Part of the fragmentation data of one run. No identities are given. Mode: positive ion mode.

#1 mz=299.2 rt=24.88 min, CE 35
246.2 6%
247.2 8%
248.3 3%
255.2 7%
256.1 3%
264.2 89%
265.2 100%
266.2 20%
282.0 46%
283.1 55%
284.2 13%

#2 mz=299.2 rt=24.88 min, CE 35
246.1 7%
255.2 16%
264.1 100%
282.1 61%
283.2 2%
291.0 3%

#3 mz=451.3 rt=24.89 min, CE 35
142.2 10%
143.2 12%
144.1 13%
145.3 9%
146.2 7%
250.8 8%
283.2 14%
284.3 13%
285.3 6%
327.2 6%
328.2 18%
370.2 11%
380.0 11%
398.3 41%
406.3 20%
407.3 7%
415.7 39%
416.3 100%
433.2 67%
434.4 8%
435.3 7%
441.7 9%

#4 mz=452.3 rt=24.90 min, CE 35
143.1 6%
144.1 12%
145.2 7%
271.1 8%
272.1 7%
284.3 19%
285.3 6%
294.3 5%
328.1 6%
329.3 11%
348.4 5%
381.4 7%
389.2 11%
399.1 31%
406.6 9%
407.4 36%
408.4 10%
416.0 7%
417.2 100%
434.2 60%
435.5 9%
443.0 7%

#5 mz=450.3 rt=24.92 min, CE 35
143.2 11%
144.2 15%
145.2 11%
146.2 9%
271.1 17%
272.2 12%
284.2 20%
285.2 10%
328.2 17%
329.3 10%
381.4 9%
398.2 41%
399.1 42%
406.3 18%
407.3 22%
408.3 24%
415.2 14%
416.2 100%
417.2 82%
433.3 38%
434.2 39%
435.3 28%

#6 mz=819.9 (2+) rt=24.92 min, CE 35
548.4 24%
549.5 80%
550.5 100%
551.5 50%
558.8 17%
753.3 17%
777.5 26%
803.3 23%
1080.5 40%
1081.4 70%
1082.5 96%
1083.4 66%
1084.5 38%
1085.7 28%
1216.5 26%
1217.5 45%
1218.5 53%
1219.4 47%
1220.4 26%
1221.6 26%
1369.4 20%
1505.7 17%

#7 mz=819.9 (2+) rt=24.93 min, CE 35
482.7 23%
540.3 13%
549.2 33%
550.1 100%
551.1 85%
552.1 21%
559.1 27%
729.9 12%
804.3 27%
1080.5 23%
1081.4 34%
1082.5 89%
1083.5 92%
1084.5 79%
1085.5 39%
1217.3 15%
1218.0 22%
1218.6 43%
1219.5 48%
1220.5 42%
1221.6 22%
1326.7 15%

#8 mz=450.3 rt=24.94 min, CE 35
143.0 10%
269.5 8%
270.3 16%
271.3 31%
283.2 33%
284.2 31%
303.2 8%
311.7 8%
362.4 9%
388.2 9%
397.9 19%
406.3 62%
407.4 8%
415.7 38%
416.3 45%
419.3 11%
428.5 12%
432.6 17%
433.3 100%
434.5 20%
441.7 26%
442.5 13%

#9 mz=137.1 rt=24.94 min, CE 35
81.0 6%
90.0 100%
91.1 3%
95.0 8%
109.1 3%
118.9 4%
120.1 7%

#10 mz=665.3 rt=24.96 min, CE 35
259.2 2%
301.3 12%
319.2 16%
320.2 3%
337.1 17%
615.2 9%
618.5 3%
619.5 3%
620.5 3%
621.4 2%
628.5 8%
629.2 41%
630.3 6%
631.3 9%
632.3 13%
633.3 15%
634.2 6%
645.4 20%
646.5 51%
647.3 100%
648.3 21%

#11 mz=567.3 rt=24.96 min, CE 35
306.2 6%
359.1 5%
383.6 5%
413.0 6%
443.6 6%
462.9 5%
470.2 5%
475.5 5%
478.4 5%
493.4 6%
494.6 5%
505.5 8%
508.3 5%
516.8 5%
520.4 6%
521.7 15%
522.4 27%
531.3 20%
534.4 35%
535.3 26%
549.2 100%
550.3 9%

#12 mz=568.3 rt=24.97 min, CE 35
349.5 10%
351.4 8%
383.3 9%
385.5 15%
476.9 19%
485.0 9%
487.1 8%
505.2 12%
512.0 13%
514.8 7%
518.3 7%
521.4 7%
522.6 9%
523.3 18%
524.4 24%
534.6 10%
535.4 55%
536.4 49%
537.5 19%
550.3 100%
551.5 23%
559.1 6%

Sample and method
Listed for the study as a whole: Medicago truncatula, blank sample
Acquired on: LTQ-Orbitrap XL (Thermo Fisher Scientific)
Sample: organism: Medicago truncatula; treatment: 13C-labeled; tissue: shoot; cultivar: Jemalong A17
Dataset: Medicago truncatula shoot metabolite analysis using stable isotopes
